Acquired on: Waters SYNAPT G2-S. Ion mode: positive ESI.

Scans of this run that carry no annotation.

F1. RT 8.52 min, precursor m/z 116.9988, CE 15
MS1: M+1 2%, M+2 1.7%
81.7532 100
82.7750 100
91.0571 83

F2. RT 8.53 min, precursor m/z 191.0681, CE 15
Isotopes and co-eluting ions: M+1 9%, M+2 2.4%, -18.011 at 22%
78.9839 54
79.0546 52
81.0513 41
86.9880 20
92.9991 21
103.0200 45
113.0035 100
115.0172 27
116.9981 89
117.8792 18
118.0608 31
119.0125 34
120.1583 35
129.0373 22
131.0151 75
136.0837 61
138.1474 58
151.0305 39
151.0846 37
159.0388 29
161.0397 25

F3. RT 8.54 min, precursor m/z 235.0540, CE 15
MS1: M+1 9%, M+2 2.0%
119.0126 14
122.9565 26
124.9525 18
134.9794 10
138.9491 100
139.9443 17
140.9622 14
146.0869 23
156.9545 40
160.0373 10
162.9843 27
164.9761 14
166.9446 12
196.9722 10
200.9971 14
219.0055 32

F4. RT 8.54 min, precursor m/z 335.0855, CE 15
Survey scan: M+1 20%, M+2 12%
78.9847 11
122.9529 10
138.9486 100
140.9466 14
140.9632 12
148.9707 8
156.9590 24
159.0390 9
159.0462 9
162.9836 27
164.9625 38
166.9400 7
172.9673 9
176.9992 7
178.9773 8
180.9741 11
182.9901 7
188.9982 11
190.9757 18
200.9966 9
201.9961 10
202.9041 9
202.9790 10
219.0065 29
220.0098 14
220.9860 8
221.0079 7
261.0522 38

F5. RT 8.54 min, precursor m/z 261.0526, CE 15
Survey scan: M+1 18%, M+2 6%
97.9560 44
104.1184 95
122.9528 27
122.9573 44
125.0675 69
138.9490 47
140.9661 36
146.1266 47
148.9512 43
156.9607 33
162.9897 83
188.9955 79
189.0011 25
235.1140 36
241.1005 100
243.0438 83

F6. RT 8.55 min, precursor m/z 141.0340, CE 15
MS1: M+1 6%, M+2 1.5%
60.0371 100
124.0363 44

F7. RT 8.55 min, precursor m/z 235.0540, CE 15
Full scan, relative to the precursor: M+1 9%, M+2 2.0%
78.9848 19
105.0004 12
124.0868 9
138.9485 100
157.9577 18
194.9698 20
219.0051 10
235.0505 8

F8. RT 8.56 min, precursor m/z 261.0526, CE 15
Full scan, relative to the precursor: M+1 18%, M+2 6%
62.9904 17
69.0464 24
77.0371 19
104.9442 45
108.0623 43
108.9787 18
113.1021 15
122.9533 90
133.0347 51
136.9724 15
138.9490 25
146.9521 41
147.0775 24
149.9489 59
156.9608 31
156.9758 18
162.9853 44
164.9625 45
178.0332 100
182.0535 22
190.9794 14

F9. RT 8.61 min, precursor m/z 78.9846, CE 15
50.7011 48
52.0499 84
53.2066 100
54.3535 100
55.2433 71
57.9493 54
58.2198 68
63.4012 43
73.3570 48
76.3739 25
76.6591 66

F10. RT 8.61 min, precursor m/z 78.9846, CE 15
55.1853 76
68.9127 100

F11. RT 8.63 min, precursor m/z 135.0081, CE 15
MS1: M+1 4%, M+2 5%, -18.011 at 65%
53.0480 40
67.0483 24
78.9831 100
85.9516 35
107.8943 17
123.0106 18
127.0831 27

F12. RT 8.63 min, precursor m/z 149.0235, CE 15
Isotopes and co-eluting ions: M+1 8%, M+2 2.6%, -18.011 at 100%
77.0055 59
93.0006 100
101.0033 64
104.1180 88
119.0172 68
132.9931 56

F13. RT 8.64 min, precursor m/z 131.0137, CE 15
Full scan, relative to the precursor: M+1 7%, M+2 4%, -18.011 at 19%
68.2530 97
76.9691 19
92.9997 55
123.1924 100

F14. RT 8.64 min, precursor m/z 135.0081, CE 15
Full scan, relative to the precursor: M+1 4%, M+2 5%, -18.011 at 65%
78.9850 100

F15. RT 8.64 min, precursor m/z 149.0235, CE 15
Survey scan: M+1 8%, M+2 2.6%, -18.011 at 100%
77.0064 91
125.0910 100

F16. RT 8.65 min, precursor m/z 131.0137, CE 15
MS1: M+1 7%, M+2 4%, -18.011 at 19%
89.9067 100

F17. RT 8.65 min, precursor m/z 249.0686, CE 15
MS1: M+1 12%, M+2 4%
78.9836 36
103.0209 42
122.9540 18
136.0581 25
139.9473 39
143.9840 27
172.1092 35
172.9633 22
190.0314 18
190.9805 26
221.0744 23
231.0580 21
249.0714 100

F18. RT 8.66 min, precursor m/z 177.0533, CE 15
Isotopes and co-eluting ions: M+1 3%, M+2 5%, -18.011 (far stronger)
62.9900 19
64.0476 9
78.9838 24
81.0693 14
96.9937 12
98.0210 17
103.0196 16
103.0919 14
103.0969 15
106.0059 10
113.0040 34
115.0226 18
116.9994 55
117.0159 14
118.9506 8
129.8311 10
131.0646 10
132.0174 11
133.8582 16
135.0084 19
136.0122 27
138.1521 14
140.0163 8
141.0362 20
149.1253 11
159.0440 100
159.1438 12
160.0522 19

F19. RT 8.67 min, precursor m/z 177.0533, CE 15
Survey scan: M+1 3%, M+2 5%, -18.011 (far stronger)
61.0122 6
62.9897 7
63.9903 9
78.9853 67
85.0095 18
89.0053 17
97.0102 7
97.0634 8
101.0040 27
103.0187 13
103.8470 7
104.0247 8
105.0002 14
113.0044 22
116.9945 18
117.0353 10
129.0344 33
130.0332 18
131.0131 100
132.0725 10
135.0077 14
139.0834 7
150.9417 7
159.0437 46
160.0453 7
160.9257 6
169.1275 23

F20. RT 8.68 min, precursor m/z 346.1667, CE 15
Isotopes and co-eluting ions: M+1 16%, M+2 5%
79.0536 5
122.0821 6
122.9549 4
122.9913 4
132.9741 4
135.0086 4
136.0826 5
138.9496 24
151.1062 11
156.9603 11
160.9576 4
162.9800 5
162.9863 9
164.1149 4
164.9641 4
168.1456 6
182.9889 7
184.1070 8
185.0827 4
189.0009 11
190.9802 7
200.9966 15
207.8594 4
219.0084 17
261.0502 17
328.1543 4
330.0868 4
346.1676 100

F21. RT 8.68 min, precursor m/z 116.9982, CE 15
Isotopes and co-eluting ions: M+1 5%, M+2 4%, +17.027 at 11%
82.6066 40
82.8845 30
83.5783 100
116.9994 89

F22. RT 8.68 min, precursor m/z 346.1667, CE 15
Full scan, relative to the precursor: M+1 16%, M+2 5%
78.9857 6
122.0817 5
122.9571 8
123.0904 6
135.0882 4
136.0815 4
136.0860 6
137.1062 10
138.9483 13
140.9621 12
146.9545 12
146.9905 4
148.9708 5
151.1067 8
164.1105 6
164.1169 5
164.9625 5
176.9991 4
182.9747 4
182.9866 7
188.9974 4
190.9768 7
199.0603 4
202.0829 5
219.0067 19
261.0535 6
328.1576 7
346.1660 100

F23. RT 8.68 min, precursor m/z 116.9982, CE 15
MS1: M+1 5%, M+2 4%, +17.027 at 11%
57.8243 100

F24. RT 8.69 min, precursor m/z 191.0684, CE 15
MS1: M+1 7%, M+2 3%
62.9908 89
64.9166 38
72.0288 21
77.0032 57
77.0072 38
87.1247 29
87.9902 40
89.0038 21
92.9992 22
99.0255 20
102.8812 24
103.0212 46
108.9034 25
111.0234 23
111.9086 34
114.8551 31
115.0180 100
116.9984 21
123.1359 31
124.9136 21
129.0336 27
133.0293 40
146.9941 34
148.8839 36
151.1064 35
159.0463 77
171.8885 23
189.1904 22

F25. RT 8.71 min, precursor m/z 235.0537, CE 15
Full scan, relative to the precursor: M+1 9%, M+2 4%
78.9841 18
79.0541 15
113.1044 16
117.0002 25
122.9378 17
122.9549 32
136.9692 21
138.9472 63
138.9700 17
139.9467 30
139.9546 14
140.9449 14
140.9652 19
141.0653 14
156.9601 14
156.9643 18
164.9635 24
166.9457 32
172.9692 13
178.9794 17
192.9992 23
194.9750 100
195.9754 17
204.8889 22
211.1439 15
219.0046 29

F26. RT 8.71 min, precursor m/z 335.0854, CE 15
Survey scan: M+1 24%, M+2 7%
78.9855 7
79.0544 8
105.0024 6
122.9542 23
126.0785 6
138.9492 100
139.9481 11
140.9441 7
140.9633 11
148.9707 16
156.9588 45
158.9628 9
159.0413 9
161.9737 9
162.9839 25
164.9621 30
189.0019 6
190.9770 22
190.9938 10
191.9784 6
194.9734 8
200.9943 15
200.9996 24
202.9772 12
219.0077 55
220.0120 9
261.0527 21
262.0545 15

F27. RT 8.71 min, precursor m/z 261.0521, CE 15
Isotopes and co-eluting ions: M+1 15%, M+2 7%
109.0746 52
114.0554 37
120.9774 44
121.0813 43
122.9543 35
136.9690 96
138.9503 59
140.9456 30
146.9527 30
146.9887 28
147.0919 37
159.0455 28
162.9827 44
164.9638 100
176.9982 28
178.0857 81
182.9836 69
182.9906 91
188.9994 61
190.9772 44
195.1617 35
195.9567 33
200.1659 30
207.8316 83
209.0791 50
209.9183 35
219.0047 41
241.0287 72

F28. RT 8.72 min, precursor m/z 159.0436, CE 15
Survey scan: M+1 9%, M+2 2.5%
62.9869 25
62.9916 21
73.0111 59
87.0697 16
90.0064 34
92.9986 16
111.0238 26
113.0053 25
113.0182 24
116.9990 100
129.0336 26
132.0086 21
141.0299 30
141.0355 27
142.0401 62
147.0453 48
159.0455 16

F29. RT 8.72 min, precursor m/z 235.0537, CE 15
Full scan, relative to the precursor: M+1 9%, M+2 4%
78.9829 9
98.0792 17
103.0173 11
105.0013 11
112.0962 28
114.1050 16
138.9488 100
140.9430 8
140.9510 16
148.9699 8
156.9579 22
159.0390 20
162.9825 13
202.9943 7
235.0513 42

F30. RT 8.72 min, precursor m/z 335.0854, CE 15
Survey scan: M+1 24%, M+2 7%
79.0547 11
122.9535 40
138.9484 100
139.9493 24
140.9640 15
149.9707 8
156.9543 13
156.9603 33
159.0400 15
159.0442 43
162.9849 32
163.9882 11
164.9587 8
164.9635 18
165.9639 9
166.9398 10
176.9634 17
177.0002 13
194.9724 8
200.9982 21
201.9972 8
202.9741 9
219.0086 58
220.0083 12
261.0506 33
262.0569 12
265.1115 8
335.0814 11

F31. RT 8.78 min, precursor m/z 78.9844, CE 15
52.5651 29
54.7062 28
55.1536 23
55.6449 29
59.4080 29
61.0268 28
62.3676 57
66.1668 29
67.0581 34
72.1936 100
74.0964 22
76.1783 31

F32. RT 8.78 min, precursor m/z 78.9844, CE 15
74.0948 100

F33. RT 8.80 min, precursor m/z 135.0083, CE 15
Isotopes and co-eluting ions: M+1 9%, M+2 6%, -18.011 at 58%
57.0145 23
57.9426 40
59.9005 29
62.9999 21
65.9026 47
75.9879 100
78.9831 28
78.9865 38
79.9856 31
84.1177 26
84.9168 51
91.9327 52
98.0756 21
102.9784 62
104.9971 19
114.9702 48
121.0737 40
123.0078 42

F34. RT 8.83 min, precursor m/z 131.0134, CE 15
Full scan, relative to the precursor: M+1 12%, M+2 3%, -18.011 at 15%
92.9998 100
107.0141 74
109.3621 41

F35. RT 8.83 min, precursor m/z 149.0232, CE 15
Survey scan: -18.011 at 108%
78.9829 40
119.0147 100

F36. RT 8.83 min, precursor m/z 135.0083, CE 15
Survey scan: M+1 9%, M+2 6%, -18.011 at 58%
78.9841 100

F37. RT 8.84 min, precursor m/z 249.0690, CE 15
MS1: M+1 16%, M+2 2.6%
87.9839 59
113.1055 70
122.9718 41
135.0886 23
138.9467 39
146.9927 37
156.9611 100
165.9423 30
170.9715 40
177.0306 21
184.0369 21
188.0050 44
192.9906 77
195.1572 24
223.0725 39
224.1359 36
235.1764 47
249.0714 71

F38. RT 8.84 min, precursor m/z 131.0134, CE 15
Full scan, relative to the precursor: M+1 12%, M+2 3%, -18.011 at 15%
62.9920 86
72.3868 100
104.9987 68
111.0107 73

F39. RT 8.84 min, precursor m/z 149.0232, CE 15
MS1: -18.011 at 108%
77.0044 41
78.0052 81
80.9984 31
81.0015 100
104.1152 37
119.0144 30
120.0450 45
126.0446 43
132.0175 36
134.0023 38
149.0244 96

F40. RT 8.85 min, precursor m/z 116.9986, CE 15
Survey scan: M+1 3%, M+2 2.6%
54.1509 20
75.8048 29
77.0401 100

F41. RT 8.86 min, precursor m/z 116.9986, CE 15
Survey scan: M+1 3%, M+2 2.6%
77.0368 77
78.9843 100

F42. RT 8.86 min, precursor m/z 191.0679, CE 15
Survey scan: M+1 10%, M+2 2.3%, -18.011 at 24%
63.0777 26
78.9848 33
79.0543 14
81.1024 21
87.0279 95
93.0012 23
103.0196 36
104.0204 28
104.9721 100
115.0172 14
116.0195 15
116.9986 56
118.9956 16
119.0120 16
120.0136 16
127.0187 11
131.0111 24
141.0331 14
142.9616 11
158.0373 26
159.0445 22
160.0424 11
162.0797 21
170.0665 15
171.1173 14
173.0202 19
183.0934 26
191.0672 20

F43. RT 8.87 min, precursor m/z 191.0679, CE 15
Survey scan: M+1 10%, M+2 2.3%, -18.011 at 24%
78.9836 61
80.0044 15
80.9989 14
89.0047 24
92.9998 22
101.0053 17
103.0167 24
103.0206 49
104.0174 22
104.0211 25
115.0172 17
115.0227 34
116.0178 19
116.9979 50
118.0845 18
119.0128 30
121.0310 15
129.0347 24
131.0130 79
131.0492 14
133.0325 13
159.0442 100

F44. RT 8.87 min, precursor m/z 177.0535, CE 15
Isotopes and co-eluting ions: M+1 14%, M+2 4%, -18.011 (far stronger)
77.0045 19
78.9837 44
79.9844 31
87.0251 35
89.0016 17
91.0177 18
93.0568 28
97.0087 17
103.0177 100
104.9974 56
115.0207 20
116.1270 33
116.9940 50
116.9997 45
117.0034 89
129.0360 19
141.0309 31
141.0354 29
143.0278 17
159.0401 85
159.0468 12

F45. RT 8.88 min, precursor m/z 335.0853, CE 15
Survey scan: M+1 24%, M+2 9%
53.0418 7
78.9836 9
79.0526 9
81.0693 15
122.9533 37
138.9474 100
138.9507 47
139.9481 11
140.9648 20
140.9706 6
146.9539 9
147.9552 5
156.9583 20
159.0420 11
162.9794 10
162.9854 19
164.9628 14
172.9658 7
190.9788 26
194.9733 9
196.9666 6
200.9973 21
202.9766 10
202.9809 6
219.0084 41
261.0520 43
262.0558 13
321.1371 7

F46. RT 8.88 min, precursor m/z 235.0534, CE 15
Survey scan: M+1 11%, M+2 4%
78.0000 4
113.9528 9
120.9402 5
138.9485 100
140.9440 6
142.0331 5
156.9601 10
156.9758 4
164.9600 11
174.9811 10
190.9743 7
194.9720 5
202.0872 5
205.8940 6
206.8926 8
217.0470 7
219.0078 12
219.1080 14
235.0524 6

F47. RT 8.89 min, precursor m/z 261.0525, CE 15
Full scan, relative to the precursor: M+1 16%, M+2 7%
77.0398 100
79.0241 28
87.0898 32
91.9469 25
97.0649 27
100.0217 39
106.9422 28
107.0574 48
118.9600 22
122.9550 62
134.0935 87
135.0056 37
137.1040 23
138.9457 66
139.0211 29
143.0766 23
146.9500 45
148.9698 44
156.9593 48
162.0992 48
162.9874 96
166.9799 42
173.0064 32
176.9643 37
178.1292 27
203.0826 48
245.0923 35
253.0043 82

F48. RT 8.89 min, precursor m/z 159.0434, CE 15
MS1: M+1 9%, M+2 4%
57.0336 56
62.9902 27
78.9848 69
85.0100 35
87.0260 39
89.0042 100
103.0230 37
104.9993 25
111.0244 46
113.0008 39
113.0049 69
115.0195 34
116.9996 66
131.0158 44
132.0148 33
147.1588 71
159.0473 49

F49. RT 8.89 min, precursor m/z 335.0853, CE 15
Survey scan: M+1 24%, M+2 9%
78.9844 8
79.0541 9
81.0706 7
104.9448 6
122.9546 32
138.9485 100
140.9475 8
140.9657 6
156.9577 26
159.0441 13
162.9852 34
163.9829 7
164.9634 23
172.9679 8
176.9974 10
178.9790 9
180.9942 7
190.9739 25
192.9547 10
194.9740 17
200.9943 7
201.0019 24
217.0288 9
219.0063 40
220.0103 12
220.9947 6
261.0508 31
262.0569 7

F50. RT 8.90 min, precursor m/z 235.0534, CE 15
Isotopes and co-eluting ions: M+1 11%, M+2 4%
87.0266 10
98.0815 12
136.9723 16
138.9482 100
140.9474 29
140.9547 13
156.9519 8
156.9556 25
157.9599 23
164.9614 71
172.9662 20
189.1665 18
190.9773 15
192.9906 10
194.9729 11
201.0000 24
218.1859 10
219.0022 12
219.0109 56

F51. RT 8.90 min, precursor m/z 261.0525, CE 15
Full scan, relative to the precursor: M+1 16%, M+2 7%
78.9847 100
81.0698 24
104.9450 14
122.9534 55
123.9553 17
132.9951 38
138.9473 75
141.0976 18
141.8398 14
142.0038 29
144.9743 44
155.9863 37
156.9565 25
158.9580 14
162.9853 78
164.0775 14
174.9870 28
190.9774 33
201.9951 27
202.1210 15
205.9021 13
215.0335 14
227.0779 41
248.1677 19
256.2441 21
